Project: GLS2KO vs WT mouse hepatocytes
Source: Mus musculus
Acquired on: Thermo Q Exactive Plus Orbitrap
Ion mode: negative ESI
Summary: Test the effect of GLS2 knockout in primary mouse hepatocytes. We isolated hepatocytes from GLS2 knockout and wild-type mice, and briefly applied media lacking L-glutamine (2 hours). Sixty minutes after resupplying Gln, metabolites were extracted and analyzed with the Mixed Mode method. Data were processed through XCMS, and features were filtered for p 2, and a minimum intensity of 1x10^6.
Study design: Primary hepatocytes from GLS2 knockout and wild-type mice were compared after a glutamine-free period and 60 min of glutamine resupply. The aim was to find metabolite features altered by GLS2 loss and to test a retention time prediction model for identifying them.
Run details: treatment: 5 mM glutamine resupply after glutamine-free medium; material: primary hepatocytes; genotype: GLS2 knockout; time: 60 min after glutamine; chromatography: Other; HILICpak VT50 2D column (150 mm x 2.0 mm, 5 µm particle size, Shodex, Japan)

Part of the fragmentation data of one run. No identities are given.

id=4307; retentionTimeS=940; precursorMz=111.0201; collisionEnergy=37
ProductMz,Relative
64.016,38
64.019,68
72.354,63
72.357,64
111.020,100
$$$$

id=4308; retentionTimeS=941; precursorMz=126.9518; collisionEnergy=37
ProductMz,Relative
126.905,100
127.048,1
$$$$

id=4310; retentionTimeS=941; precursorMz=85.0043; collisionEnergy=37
ProductMz,Relative
57.993,8
85.004,100
$$$$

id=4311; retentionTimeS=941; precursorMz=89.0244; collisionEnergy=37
ProductMz,Relative
60.868,8
89.025,100
$$$$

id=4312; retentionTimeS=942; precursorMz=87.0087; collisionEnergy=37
ProductMz,Relative
55.743,97
56.450,90
56.742,94
59.083,100
87.009,98
$$$$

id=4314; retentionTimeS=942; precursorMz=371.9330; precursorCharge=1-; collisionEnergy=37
ProductMz,Relative
126.905,100
$$$$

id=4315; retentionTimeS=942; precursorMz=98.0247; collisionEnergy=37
ProductMz,Relative
60.764,46
61.309,40
66.154,40
73.203,53
77.975,100
98.025,78
$$$$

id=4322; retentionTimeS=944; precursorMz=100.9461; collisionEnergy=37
ProductMz,Relative
57.034,1
84.951,4
100.946,100
$$$$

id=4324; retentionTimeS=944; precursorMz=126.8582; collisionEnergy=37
ProductMz,Relative
126.905,100
$$$$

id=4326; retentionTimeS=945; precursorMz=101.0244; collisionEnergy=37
ProductMz,Relative
84.951,100
$$$$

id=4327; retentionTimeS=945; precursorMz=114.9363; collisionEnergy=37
ProductMz,Relative
56.745,3
63.744,2
65.004,2
70.721,2
71.647,11
72.690,2
97.383,2
104.223,2
114.936,100
$$$$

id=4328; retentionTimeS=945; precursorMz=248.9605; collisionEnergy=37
ProductMz,Relative
98.949,100
112.986,5
126.905,11
$$$$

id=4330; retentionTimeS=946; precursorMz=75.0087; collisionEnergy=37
ProductMz,Relative
72.993,8
75.009,100
$$$$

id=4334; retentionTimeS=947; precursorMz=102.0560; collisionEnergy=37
ProductMz,Relative
54.284,15
56.917,14
66.621,11
72.551,15
102.056,100
$$$$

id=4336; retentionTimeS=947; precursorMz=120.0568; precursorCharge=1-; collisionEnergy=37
ProductMz,Relative
57.516,4
79.232,5
120.057,100
$$$$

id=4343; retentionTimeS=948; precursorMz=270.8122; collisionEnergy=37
ProductMz,Relative
126.905,100
270.812,3
$$$$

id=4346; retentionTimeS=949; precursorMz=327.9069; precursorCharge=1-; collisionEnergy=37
ProductMz,Relative
126.905,100
$$$$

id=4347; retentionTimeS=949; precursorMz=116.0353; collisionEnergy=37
ProductMz,Relative
65.015,9
72.046,7
89.015,100
$$$$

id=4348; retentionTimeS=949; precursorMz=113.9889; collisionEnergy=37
ProductMz,Relative
56.519,91
59.636,85
79.596,100
88.569,77
$$$$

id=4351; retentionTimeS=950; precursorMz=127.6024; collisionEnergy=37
ProductMz,Relative
50.031,100
77.992,90
80.057,87
98.960,96
$$$$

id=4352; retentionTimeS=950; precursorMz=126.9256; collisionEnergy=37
ProductMz,Relative
126.905,100
$$$$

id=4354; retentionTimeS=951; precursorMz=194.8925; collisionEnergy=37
ProductMz,Relative
126.905,100
194.892,4
$$$$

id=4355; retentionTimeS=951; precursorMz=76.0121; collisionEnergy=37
ProductMz,Relative
67.535,10
70.721,11
72.234,21
76.012,100
$$$$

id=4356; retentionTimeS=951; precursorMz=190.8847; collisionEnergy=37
ProductMz,Relative
72.230,3
92.381,3
113.041,3
145.780,3
174.890,37
190.885,100
$$$$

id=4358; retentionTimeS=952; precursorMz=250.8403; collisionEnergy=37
ProductMz,Relative
100.946,100
126.905,14
250.840,19
$$$$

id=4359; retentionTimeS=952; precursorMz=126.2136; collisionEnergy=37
ProductMz,Relative
55.030,25
61.792,23
72.498,32
126.216,100
$$$$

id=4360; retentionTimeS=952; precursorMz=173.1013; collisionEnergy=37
ProductMz,Relative
75.009,82
85.030,37
86.033,34
119.092,16
173.101,100
$$$$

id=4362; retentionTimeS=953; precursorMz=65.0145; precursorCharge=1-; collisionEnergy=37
ProductMz,Relative
64.007,7
65.014,100
$$$$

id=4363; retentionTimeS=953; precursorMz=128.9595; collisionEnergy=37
ProductMz,Relative
62.789,18
71.261,100
77.449,19
80.981,21
97.382,22
103.683,16
104.552,20
$$$$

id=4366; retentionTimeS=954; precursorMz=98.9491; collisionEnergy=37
ProductMz,Relative
82.954,4
98.949,100
$$$$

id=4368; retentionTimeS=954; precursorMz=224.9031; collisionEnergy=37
ProductMz,Relative
126.905,100
$$$$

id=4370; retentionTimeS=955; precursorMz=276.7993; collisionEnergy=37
ProductMz,Relative
126.905,100
276.800,85
$$$$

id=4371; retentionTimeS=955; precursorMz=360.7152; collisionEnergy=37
ProductMz,Relative
57.171,6
66.329,6
72.108,11
87.610,7
126.905,72
162.372,7
228.572,6
268.840,7
293.594,6
360.715,100
$$$$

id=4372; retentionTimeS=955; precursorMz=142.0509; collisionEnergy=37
ProductMz,Relative
59.779,81
60.962,100
70.773,90
120.759,99
127.475,85
$$$$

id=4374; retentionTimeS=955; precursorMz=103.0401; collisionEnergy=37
ProductMz,Relative
59.014,100
77.882,2
103.040,15
$$$$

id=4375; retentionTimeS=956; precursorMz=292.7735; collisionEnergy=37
ProductMz,Relative
72.358,3
126.905,100
292.773,37
$$$$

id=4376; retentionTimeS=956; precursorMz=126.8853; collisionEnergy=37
ProductMz,Relative
126.905,100
$$$$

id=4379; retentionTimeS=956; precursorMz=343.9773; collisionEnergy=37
ProductMz,Relative
52.564,5
72.466,9
98.949,100
126.905,7
145.532,5
148.046,6
$$$$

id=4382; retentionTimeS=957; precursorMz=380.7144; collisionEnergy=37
ProductMz,Relative
126.905,100
380.715,11
$$$$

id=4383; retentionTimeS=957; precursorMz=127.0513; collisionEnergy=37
ProductMz,Relative
126.905,100
127.049,1
$$$$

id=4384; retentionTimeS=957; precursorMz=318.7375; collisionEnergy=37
ProductMz,Relative
92.434,5
115.247,4
126.905,28
127.528,4
128.509,4
128.765,4
135.663,4
141.677,4
249.512,4
318.737,100
$$$$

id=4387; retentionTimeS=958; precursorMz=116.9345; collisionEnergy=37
ProductMz,Relative
71.026,12
71.030,35
73.030,48
79.083,6
90.010,11
113.138,6
114.109,6
116.935,100
$$$$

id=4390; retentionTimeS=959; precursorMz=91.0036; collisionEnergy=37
ProductMz,Relative
50.003,91
68.854,73
72.335,100
$$$$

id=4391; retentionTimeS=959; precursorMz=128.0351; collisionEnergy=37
ProductMz,Relative
53.243,7
54.540,8
55.108,7
59.855,7
61.416,7
62.978,6
64.132,6
89.827,7
91.978,8
128.035,100
$$$$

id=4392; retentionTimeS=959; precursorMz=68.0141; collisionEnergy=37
ProductMz,Relative
50.003,85
68.014,100
$$$$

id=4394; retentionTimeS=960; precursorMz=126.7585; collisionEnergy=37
ProductMz,Relative
126.905,100
$$$$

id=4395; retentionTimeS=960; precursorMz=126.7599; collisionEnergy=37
ProductMz,Relative
126.905,100
127.048,1
$$$$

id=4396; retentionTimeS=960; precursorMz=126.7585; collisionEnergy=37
ProductMz,Relative
126.905,100
127.049,1
$$$$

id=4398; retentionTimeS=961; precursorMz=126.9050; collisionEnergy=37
ProductMz,Relative
126.905,100
$$$$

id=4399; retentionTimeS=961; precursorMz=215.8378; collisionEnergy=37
ProductMz,Relative
72.734,3
91.384,1
126.905,61
150.721,1
152.980,1
155.547,1
215.838,100
$$$$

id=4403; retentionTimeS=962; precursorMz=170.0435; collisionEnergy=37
ProductMz,Relative
51.358,4
52.809,4
60.304,4
73.310,6
74.761,4
79.348,3
102.056,100
170.047,7
$$$$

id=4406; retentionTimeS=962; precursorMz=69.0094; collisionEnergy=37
ProductMz,Relative
51.007,5
69.009,100
$$$$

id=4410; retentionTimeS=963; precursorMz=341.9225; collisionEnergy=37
ProductMz,Relative
72.374,4
126.905,100
$$$$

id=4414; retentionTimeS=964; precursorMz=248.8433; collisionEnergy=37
ProductMz,Relative
98.949,100
112.986,6
126.905,11
248.843,21
$$$$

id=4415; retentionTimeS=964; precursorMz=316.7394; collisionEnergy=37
ProductMz,Relative
61.935,2
72.095,7
75.985,2
110.860,2
112.986,22
126.905,30
298.707,2
316.740,100
$$$$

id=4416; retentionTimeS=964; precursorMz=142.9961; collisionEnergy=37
ProductMz,Relative
62.056,7
75.009,100
116.026,14
$$$$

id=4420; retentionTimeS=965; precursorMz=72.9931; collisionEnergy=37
ProductMz,Relative
51.836,40
68.049,47
72.993,100
$$$$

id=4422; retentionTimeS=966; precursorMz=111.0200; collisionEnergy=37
ProductMz,Relative
54.886,57
64.019,79
72.354,87
87.547,64
98.935,56
111.020,100
$$$$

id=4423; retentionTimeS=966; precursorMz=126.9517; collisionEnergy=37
ProductMz,Relative
126.905,100
$$$$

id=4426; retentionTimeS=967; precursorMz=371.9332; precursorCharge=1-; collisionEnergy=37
ProductMz,Relative
126.905,100
$$$$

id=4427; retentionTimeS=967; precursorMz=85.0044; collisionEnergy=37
ProductMz,Relative
57.993,7
85.004,100
$$$$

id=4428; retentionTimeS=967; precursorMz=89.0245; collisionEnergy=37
ProductMz,Relative
62.497,6
89.025,100
$$$$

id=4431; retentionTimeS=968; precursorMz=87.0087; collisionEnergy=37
ProductMz,Relative
54.360,60
72.355,100
74.433,71
75.541,58
87.009,96
$$$$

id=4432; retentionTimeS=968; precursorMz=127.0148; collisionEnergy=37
ProductMz,Relative
126.905,100
127.052,1
$$$$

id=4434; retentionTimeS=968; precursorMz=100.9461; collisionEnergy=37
ProductMz,Relative
70.992,1
84.951,4
100.946,100
$$$$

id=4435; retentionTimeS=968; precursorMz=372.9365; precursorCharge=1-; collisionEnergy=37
ProductMz,Relative
71.229,5
126.905,100
$$$$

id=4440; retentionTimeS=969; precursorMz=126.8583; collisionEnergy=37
ProductMz,Relative
126.905,100
127.049,1
$$$$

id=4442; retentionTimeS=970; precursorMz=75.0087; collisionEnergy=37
ProductMz,Relative
72.993,6
75.009,100
$$$$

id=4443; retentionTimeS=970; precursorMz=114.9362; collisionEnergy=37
ProductMz,Relative
71.649,6
76.867,3
96.490,2
114.936,100
$$$$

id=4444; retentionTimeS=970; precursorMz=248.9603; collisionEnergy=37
ProductMz,Relative
98.949,100
112.986,5
126.905,10
$$$$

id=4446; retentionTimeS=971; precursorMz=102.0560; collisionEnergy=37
ProductMz,Relative
72.711,17
84.212,16
87.798,13
92.978,13
102.056,100
$$$$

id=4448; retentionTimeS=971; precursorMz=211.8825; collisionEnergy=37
ProductMz,Relative
70.834,2
86.385,2
126.905,100
132.892,2
211.883,11
$$$$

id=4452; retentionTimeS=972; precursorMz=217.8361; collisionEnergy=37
ProductMz,Relative
104.889,4
119.906,4
126.905,50
217.836,100
$$$$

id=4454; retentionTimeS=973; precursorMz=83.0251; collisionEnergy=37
ProductMz,Relative
72.551,2
75.345,2
83.025,100
$$$$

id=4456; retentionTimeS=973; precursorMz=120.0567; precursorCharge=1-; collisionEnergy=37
ProductMz,Relative
73.081,7
76.058,5
120.057,100
$$$$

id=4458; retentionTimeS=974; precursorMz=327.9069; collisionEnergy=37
ProductMz,Relative
71.493,2
126.905,100
$$$$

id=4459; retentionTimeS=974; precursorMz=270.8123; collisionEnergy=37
ProductMz,Relative
126.905,100
270.812,2
$$$$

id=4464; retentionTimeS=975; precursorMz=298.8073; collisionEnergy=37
ProductMz,Relative
73.996,40
78.038,42
96.008,40
126.905,100
175.792,51
232.008,49
$$$$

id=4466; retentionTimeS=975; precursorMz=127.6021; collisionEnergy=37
ProductMz,Relative
72.063,100
90.096,57
$$$$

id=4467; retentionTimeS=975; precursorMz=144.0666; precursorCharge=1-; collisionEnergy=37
ProductMz,Relative
56.941,17
69.221,20
71.193,100
$$$$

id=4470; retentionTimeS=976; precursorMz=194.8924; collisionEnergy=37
ProductMz,Relative
126.905,100
194.892,4
$$$$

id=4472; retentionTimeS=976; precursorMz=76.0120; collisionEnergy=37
ProductMz,Relative
50.758,10
76.012,100
$$$$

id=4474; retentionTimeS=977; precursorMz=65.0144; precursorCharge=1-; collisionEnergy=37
ProductMz,Relative
64.007,7
65.014,100
$$$$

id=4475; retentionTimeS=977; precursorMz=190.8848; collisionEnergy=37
ProductMz,Relative
55.871,2
56.432,2
59.338,2
72.368,3
104.601,2
174.890,32
190.885,100
$$$$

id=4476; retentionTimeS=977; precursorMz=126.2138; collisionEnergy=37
ProductMz,Relative
50.056,85
55.030,96
66.947,95
80.116,100
$$$$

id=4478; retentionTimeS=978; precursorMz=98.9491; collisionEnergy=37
ProductMz,Relative
82.954,4
98.949,100
$$$$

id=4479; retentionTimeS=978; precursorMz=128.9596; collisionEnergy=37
ProductMz,Relative
57.301,76
63.638,79
72.497,81
72.500,100
73.627,86
107.627,92
109.776,88
$$$$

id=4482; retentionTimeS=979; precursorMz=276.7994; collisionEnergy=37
ProductMz,Relative
126.905,100
276.799,77
$$$$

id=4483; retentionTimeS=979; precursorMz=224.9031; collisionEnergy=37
ProductMz,Relative
126.905,100
$$$$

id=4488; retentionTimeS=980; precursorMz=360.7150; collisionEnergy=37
ProductMz,Relative
95.893,7
126.905,100
312.386,8
360.715,100
$$$$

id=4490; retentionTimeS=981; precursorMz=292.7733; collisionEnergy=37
ProductMz,Relative
126.905,100
292.773,33
$$$$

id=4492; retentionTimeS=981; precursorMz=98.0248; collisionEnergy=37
ProductMz,Relative
51.255,39
55.684,41
61.648,41
77.706,43
77.975,100
98.025,80
$$$$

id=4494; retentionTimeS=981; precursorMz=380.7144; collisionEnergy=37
ProductMz,Relative
126.905,100
380.715,13
$$$$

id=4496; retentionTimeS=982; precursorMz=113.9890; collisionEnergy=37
ProductMz,Relative
50.233,100
56.546,97
$$$$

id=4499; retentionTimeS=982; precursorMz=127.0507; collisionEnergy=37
ProductMz,Relative
126.905,100
127.048,1
$$$$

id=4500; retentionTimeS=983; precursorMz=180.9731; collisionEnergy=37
ProductMz,Relative
57.055,15
59.014,28
112.986,100
114.101,15
$$$$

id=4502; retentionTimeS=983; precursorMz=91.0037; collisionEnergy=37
ProductMz,Relative
52.198,65
70.741,74
72.553,100
74.259,77
76.374,70
79.938,66
85.481,85
87.386,83
$$$$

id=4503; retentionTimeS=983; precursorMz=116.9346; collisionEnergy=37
ProductMz,Relative
73.030,83
90.010,30
116.935,100
$$$$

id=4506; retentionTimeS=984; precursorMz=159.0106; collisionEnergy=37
ProductMz,Relative
73.041,100
127.998,80
$$$$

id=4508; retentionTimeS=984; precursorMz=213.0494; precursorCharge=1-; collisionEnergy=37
ProductMz,Relative
114.050,8
126.905,9
127.052,16
145.062,100
$$$$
